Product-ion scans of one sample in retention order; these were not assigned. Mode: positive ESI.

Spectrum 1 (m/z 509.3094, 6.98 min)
509.3065 / 100
507.2987 / 74
507.8011 / 28
339.2881 / 17
184.0717 / 10
104.1047 / 7
463.2659 / 6

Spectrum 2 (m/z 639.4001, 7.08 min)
639.4019 / 100
184.0716 / 11
104.1055 / 4
455.3340 / 3

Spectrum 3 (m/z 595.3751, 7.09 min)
595.3766 / 100
104.1061 / 11
184.0692 / 7
506.2853 / 2

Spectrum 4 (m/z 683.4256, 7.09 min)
683.4278 / 100
487.2768 / 35
104.1054 / 31
546.3510 / 27
184.0727 / 20
488.2849 / 16
547.3450 / 6
262.0809 / 5
639.2725 / 5

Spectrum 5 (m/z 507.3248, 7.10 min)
507.3229 / 100
184.0730 / 6
367.3148 / 4
504.3396 / 3
505.3096 / 2

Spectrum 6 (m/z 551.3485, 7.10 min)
551.3511 / 100
184.0713 / 35
489.2798 / 13
341.2985 / 6
488.2758 / 5
104.1053 / 5
461.2582 / 4
342.3044 / 4
185.0732 / 3
146.9797 / 3
207.9942 / 3
490.2802 / 3
367.3112 / 3

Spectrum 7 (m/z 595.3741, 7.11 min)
595.3746 / 100
184.0690 / 16
104.1061 / 9
198.9727 / 4

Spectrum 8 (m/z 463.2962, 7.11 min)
463.2978 / 100
433.1929 / 10
155.0072 / 8
337.2753 / 6
184.0687 / 6
415.1725 / 5
294.3159 / 5
451.1929 / 4

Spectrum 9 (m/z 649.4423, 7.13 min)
649.4430 / 100
184.0704 / 20
647.1896 / 4
647.6960 / 3
633.1691 / 2

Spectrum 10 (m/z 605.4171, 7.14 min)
605.4163 / 100
184.0713 / 11
546.3457 / 2
341.2997 / 1
342.3010 / 1
473.3062 / 1
561.2840 / 1
146.9805 / 1

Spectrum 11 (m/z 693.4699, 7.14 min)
693.4690 / 100
184.0699 / 25
124.9977 / 3
549.4797 / 2

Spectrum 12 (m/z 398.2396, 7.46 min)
398.2400 / 100
337.1997 / 17
331.2156 / 11
319.1892 / 7
184.0704 / 5
86.0968 / 5
339.2148 / 5
355.2108 / 5

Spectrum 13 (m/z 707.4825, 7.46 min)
707.4842 / 100
184.0705 / 30
185.0718 / 4
86.0958 / 1

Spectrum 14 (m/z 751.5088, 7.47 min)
751.5084 / 100
184.0713 / 29
385.2683 / 8
361.2695 / 6
570.5155 / 4
146.9797 / 4
386.2797 / 3
119.0835 / 3
362.2684 / 3
694.5181 / 3
147.1111 / 2
398.2377 / 2
226.9471 / 2
569.4620 / 2
577.5215 / 2
307.2921 / 2

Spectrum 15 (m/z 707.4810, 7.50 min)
707.4826 / 100
184.0704 / 25
185.0754 / 2

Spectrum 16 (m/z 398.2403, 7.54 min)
398.2401 / 100
337.2015 / 5
338.2003 / 4
339.2145 / 4
163.0121 / 3
396.2220 / 3
355.2099 / 3
184.0695 / 3

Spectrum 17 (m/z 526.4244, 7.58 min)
133.0831 / 100
327.1957 / 62
184.0704 / 59
177.1073 / 42
89.0572 / 37
341.3053 / 22
524.3640 / 21
283.1721 / 14

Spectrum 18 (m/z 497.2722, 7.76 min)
497.2717 / 100
441.2134 / 15
158.9611 / 8
184.0725 / 7
371.2601 / 6
495.5752 / 5

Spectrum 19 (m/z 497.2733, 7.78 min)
497.2716 / 100
441.2110 / 17
184.0706 / 11
371.2594 / 11
362.2527 / 9
442.2108 / 6
90.9752 / 5
495.2922 / 4

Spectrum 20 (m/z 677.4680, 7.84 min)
677.4713 / 100
184.0700 / 21
299.1873 / 2
519.2496 / 2

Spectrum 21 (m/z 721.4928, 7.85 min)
184.0700 / 100
721.4956 / 77
542.4850 / 14
666.4733 / 14
361.2703 / 11
667.4795 / 4
185.0712 / 4
362.2721 / 3
543.4812 / 3
124.9961 / 3
146.9790 / 3
577.5086 / 3
583.4987 / 2
364.2554 / 2
279.2600 / 2

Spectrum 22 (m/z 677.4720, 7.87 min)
677.4728 / 100
184.0698 / 15

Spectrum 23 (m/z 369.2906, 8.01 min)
369.2926 / 100
311.2883 / 10
264.2645 / 4
198.9675 / 4
184.8837 / 3

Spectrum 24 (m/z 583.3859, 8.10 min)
583.3853 / 100
519.2535 / 5
389.2434 / 3
117.0906 / 3
323.2938 / 2
184.0649 / 2

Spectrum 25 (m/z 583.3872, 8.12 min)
583.3851 / 100
184.0693 / 4
580.3440 / 4

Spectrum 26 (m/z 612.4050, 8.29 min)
612.4050 / 100
184.0691 / 3
224.9980 / 3

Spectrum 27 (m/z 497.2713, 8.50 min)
497.2701 / 100
441.2119 / 14
158.9602 / 12
442.2124 / 7
494.5475 / 6
226.9481 / 6
184.8826 / 5

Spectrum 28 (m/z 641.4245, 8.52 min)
641.4216 / 100
639.3813 / 5
283.2589 / 3
639.3397 / 2
563.3740 / 2
226.9472 / 2

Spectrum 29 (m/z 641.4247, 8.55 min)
641.4240 / 100
639.3775 / 7
389.2457 / 2
184.0731 / 2

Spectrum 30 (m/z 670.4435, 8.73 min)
670.4433 / 100
311.2838 / 2

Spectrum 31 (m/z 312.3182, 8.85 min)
312.3184 / 100
88.0729 / 18
184.8845 / 5
310.3012 / 2

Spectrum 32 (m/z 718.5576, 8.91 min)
184.0683 / 100
575.4932 / 8
185.0722 / 6
576.4983 / 4
718.5563 / 4

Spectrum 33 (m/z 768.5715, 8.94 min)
184.0683 / 100
146.9777 / 14
766.5515 / 13
707.4817 / 12
768.5753 / 11
708.4861 / 7
185.0711 / 6
709.4970 / 6
583.4637 / 3
86.0946 / 3
561.5113 / 3
627.5210 / 3
563.5273 / 3
226.9470 / 2
164.0036 / 2
625.5058 / 2

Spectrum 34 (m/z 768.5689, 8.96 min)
184.0687 / 100
766.5518 / 14
146.9777 / 14
707.4811 / 13
768.5684 / 11
709.4882 / 6
185.0714 / 6
708.4869 / 5
561.5080 / 4
86.0938 / 4
627.5226 / 4
583.4860 / 2
164.0043 / 2
584.4627 / 2
124.9957 / 2

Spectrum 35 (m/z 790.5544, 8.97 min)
184.0685 / 100
731.4832 / 15
790.5555 / 12
146.9776 / 9
185.0710 / 9
732.4866 / 6
607.4913 / 5
787.5809 / 4
788.5919 / 3
733.4885 / 3
651.5202 / 2
605.5396 / 2
86.0941 / 2
585.5131 / 2

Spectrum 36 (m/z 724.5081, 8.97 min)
361.2656 / 100
184.0689 / 44
721.4796 / 41
721.9776 / 28
337.2677 / 19
362.2689 / 19
722.7962 / 17
542.4821 / 15
146.9774 / 15
666.4686 / 14
722.4753 / 14
668.4869 / 13
279.2646 / 13
364.2571 / 13
583.4909 / 12
544.4930 / 11
164.0038 / 10
724.5024 / 9
203.1750 / 8
120.9646 / 8
543.4739 / 8
133.0975 / 7

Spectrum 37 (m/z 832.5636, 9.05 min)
184.0680 / 100
832.5626 / 25
146.9780 / 17
830.5384 / 11
649.5015 / 11
773.4928 / 10
652.5876 / 9
776.5717 / 9
185.0717 / 7
207.9924 / 7
650.5067 / 6
774.4917 / 6
831.0336 / 5
651.5179 / 4
829.5366 / 4
771.4716 / 4
777.5833 / 4
647.4831 / 4
653.5867 / 3
627.5220 / 3
646.4775 / 3
774.5571 / 3

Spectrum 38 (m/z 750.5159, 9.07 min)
184.0683 / 100
361.2656 / 45
387.2768 / 11
747.4850 / 10
362.2637 / 10
390.2655 / 10
185.0697 / 8
146.9764 / 8
609.5104 / 8
226.9426 / 7
164.0021 / 7
704.4509 / 6
707.4820 / 6
694.4970 / 5
748.5111 / 5
175.1420 / 5
120.9641 / 5
203.1740 / 5
186.0697 / 5
705.4627 / 4
279.2570 / 4
121.0960 / 4

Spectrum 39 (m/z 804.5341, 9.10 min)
184.0686 / 100
804.5339 / 27
621.4690 / 24
745.4612 / 20
146.9783 / 20
622.4766 / 10
746.4650 / 9
185.0713 / 6
599.4923 / 5
86.0941 / 4
623.4778 / 3
747.4672 / 3
625.4966 / 3
600.4874 / 3
313.2681 / 2
124.9973 / 2

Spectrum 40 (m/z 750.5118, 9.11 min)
184.0677 / 100
361.2626 / 28
164.0037 / 12
185.0721 / 11
611.5206 / 9
707.4854 / 9
747.4806 / 9
387.2860 / 9
362.2694 / 8
388.2861 / 8
748.4953 / 8
704.4587 / 6
609.5139 / 6
120.9614 / 6
705.4612 / 6
570.5103 / 5
747.5876 / 5
385.2646 / 5
226.9444 / 5
610.5151 / 5
390.2721 / 4
279.2544 / 4

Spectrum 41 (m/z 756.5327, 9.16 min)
184.0682 / 100
146.9774 / 24
756.5322 / 17
697.4611 / 12
573.4732 / 8
551.4893 / 7
185.0724 / 6
698.4679 / 5
86.0947 / 3
613.5485 / 3
571.4540 / 3
124.9943 / 3
574.4622 / 3
754.5273 / 2
164.9875 / 2
552.4896 / 2
695.4427 / 2

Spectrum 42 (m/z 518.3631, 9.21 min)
361.1836 / 100
417.2453 / 60
473.3059 / 28
305.1209 / 21
362.1866 / 20
418.2474 / 16
474.3109 / 10
249.0610 / 4
363.1880 / 3
306.1246 / 3
451.3658 / 3
419.2532 / 3

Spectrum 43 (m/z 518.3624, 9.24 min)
361.1833 / 100
417.2448 / 50
473.3055 / 28
362.1863 / 26
305.1217 / 21
418.2479 / 16
474.3094 / 10
249.0599 / 4
306.1237 / 3
419.2498 / 3
451.3629 / 3
363.1906 / 2

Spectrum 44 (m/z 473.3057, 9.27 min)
361.1834 / 100
305.1224 / 54
362.1854 / 23
417.2410 / 17
249.0592 / 14
418.2479 / 10
306.1269 / 8
250.0689 / 5

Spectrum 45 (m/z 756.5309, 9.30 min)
184.0676 / 100
146.9774 / 45
756.5319 / 24
697.4603 / 18
754.5150 / 15
551.4909 / 13
573.4710 / 12
695.4453 / 11
571.4525 / 9
698.4684 / 9
574.4728 / 7
549.4740 / 6
185.0711 / 5
696.4497 / 5
86.0944 / 4
552.4921 / 3
572.4542 / 3
164.9867 / 3
239.2292 / 2
550.4783 / 2
441.2263 / 2

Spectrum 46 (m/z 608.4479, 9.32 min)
184.0677 / 100
608.4480 / 39
104.1036 / 28
605.7222 / 25
605.3848 / 21
606.0530 / 15
185.0719 / 7
606.3933 / 7
590.4404 / 5
258.1057 / 4
124.9959 / 2
86.0956 / 2
425.3907 / 2

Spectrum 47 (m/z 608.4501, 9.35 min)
184.0672 / 100
608.4484 / 34
104.1038 / 24
605.3854 / 19
605.7191 / 17
606.0609 / 10
185.0713 / 6
590.4398 / 6
124.9963 / 4
86.0946 / 3
606.3895 / 3
258.0998 / 3
425.3854 / 3

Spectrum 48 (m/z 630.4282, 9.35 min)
571.3591 / 100
630.4276 / 35
104.1040 / 31
572.3649 / 24
146.9748 / 12
425.3868 / 8
226.9457 / 7
184.0665 / 5
158.9630 / 5
573.3540 / 5
605.7270 / 4
86.0935 / 4
527.3283 / 4
426.3945 / 3
605.3848 / 3

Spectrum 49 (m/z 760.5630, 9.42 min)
184.0677 / 100
757.5058 / 13
758.0034 / 12
760.5660 / 6
185.0712 / 6
146.9768 / 6
758.5046 / 5
698.4655 / 3
86.0943 / 2

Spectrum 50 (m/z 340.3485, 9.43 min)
340.3486 / 100
88.0731 / 11
338.3336 / 5

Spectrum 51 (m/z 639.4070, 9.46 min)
639.4055 / 100
184.0692 / 8
283.2563 / 8
226.9440 / 7
158.9599 / 7

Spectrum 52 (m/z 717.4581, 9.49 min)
184.0675 / 100
717.4539 / 44
158.9608 / 8
185.0702 / 6
310.8244 / 6
226.9418 / 5
577.5017 / 5

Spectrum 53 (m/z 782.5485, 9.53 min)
184.0675 / 100
146.9772 / 20
782.5464 / 18
780.5290 / 7
723.4735 / 7
599.4846 / 6
597.4693 / 5
185.0705 / 5
577.5032 / 4
721.4579 / 4
86.0942 / 4
600.4879 / 3
724.4785 / 3
575.4910 / 3
722.4630 / 2
598.4743 / 2

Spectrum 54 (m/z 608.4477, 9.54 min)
184.0676 / 100
608.4478 / 40
104.1034 / 35
282.2721 / 15
310.3008 / 13
299.2976 / 9
185.0702 / 7
327.3277 / 5
590.4491 / 5
258.1029 / 5
565.5424 / 5
309.3184 / 4
566.5578 / 4
591.4523 / 3
425.3908 / 3
86.0965 / 3
282.2383 / 3
200.9439 / 3
281.2861 / 3
328.3372 / 3
124.9974 / 3

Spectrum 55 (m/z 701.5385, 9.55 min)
184.0673 / 100
226.9436 / 7
337.2622 / 6
185.0688 / 5
158.9575 / 3
124.9966 / 3

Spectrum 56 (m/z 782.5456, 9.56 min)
184.0674 / 100
146.9768 / 31
782.5445 / 26
780.5295 / 15
723.4743 / 10
597.4678 / 9
721.4572 / 9
599.4850 / 9
577.5038 / 6
185.0704 / 5
86.0940 / 5
722.4600 / 5
575.4841 / 5
724.4773 / 4
598.4705 / 4
600.4866 / 3
164.9869 / 2
578.5091 / 2
124.9950 / 2

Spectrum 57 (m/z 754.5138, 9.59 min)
184.0672 / 100
146.9769 / 23
697.4563 / 12
754.5135 / 10
573.4668 / 7
551.4883 / 6
695.4424 / 5
571.4540 / 4
549.4724 / 3
698.4595 / 3
86.0943 / 3
552.4897 / 3
751.4786 / 2
572.4572 / 2
696.4465 / 2
574.4733 / 2

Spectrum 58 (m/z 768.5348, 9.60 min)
184.0676 / 100
627.5162 / 35
707.4803 / 24
146.9765 / 23
766.5479 / 20
628.5207 / 17
766.4861 / 13
341.2962 / 11
766.1587 / 8
708.4858 / 8
561.5114 / 8
226.9438 / 8
766.8182 / 7
583.4875 / 5
629.5192 / 5
185.0714 / 5
86.0948 / 4
361.2617 / 4
709.4903 / 3
756.5311 / 3
164.9894 / 3
95.0834 / 2

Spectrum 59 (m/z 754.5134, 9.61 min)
184.0671 / 100
146.9763 / 21
697.4575 / 8
754.5140 / 7
573.4686 / 6
551.4882 / 6
571.4549 / 5
695.4404 / 4
751.8072 / 3
185.0706 / 3
698.4589 / 3
549.4718 / 3
86.0938 / 2
751.4744 / 2
124.9952 / 2
752.1445 / 2

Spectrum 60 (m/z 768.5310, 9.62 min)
184.0670 / 100
627.5173 / 43
707.4793 / 24
628.5185 / 19
766.5459 / 19
766.4919 / 14
341.2937 / 13
146.9767 / 12
766.1508 / 12
708.4846 / 11
766.8257 / 11
226.9437 / 8
185.0724 / 7
561.5095 / 6
361.2621 / 5
709.4780 / 5
583.4896 / 4
86.0924 / 4
362.9162 / 3
629.5237 / 3
562.5153 / 3
754.5102 / 3

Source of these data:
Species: Mus musculus
Acquired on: impact
Study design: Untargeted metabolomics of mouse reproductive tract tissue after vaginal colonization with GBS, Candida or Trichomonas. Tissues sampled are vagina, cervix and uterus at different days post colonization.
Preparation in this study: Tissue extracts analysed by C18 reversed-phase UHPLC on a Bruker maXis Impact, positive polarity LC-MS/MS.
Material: cervix
Method: C18 RP-UHPLC positive maXis Impact
Tags: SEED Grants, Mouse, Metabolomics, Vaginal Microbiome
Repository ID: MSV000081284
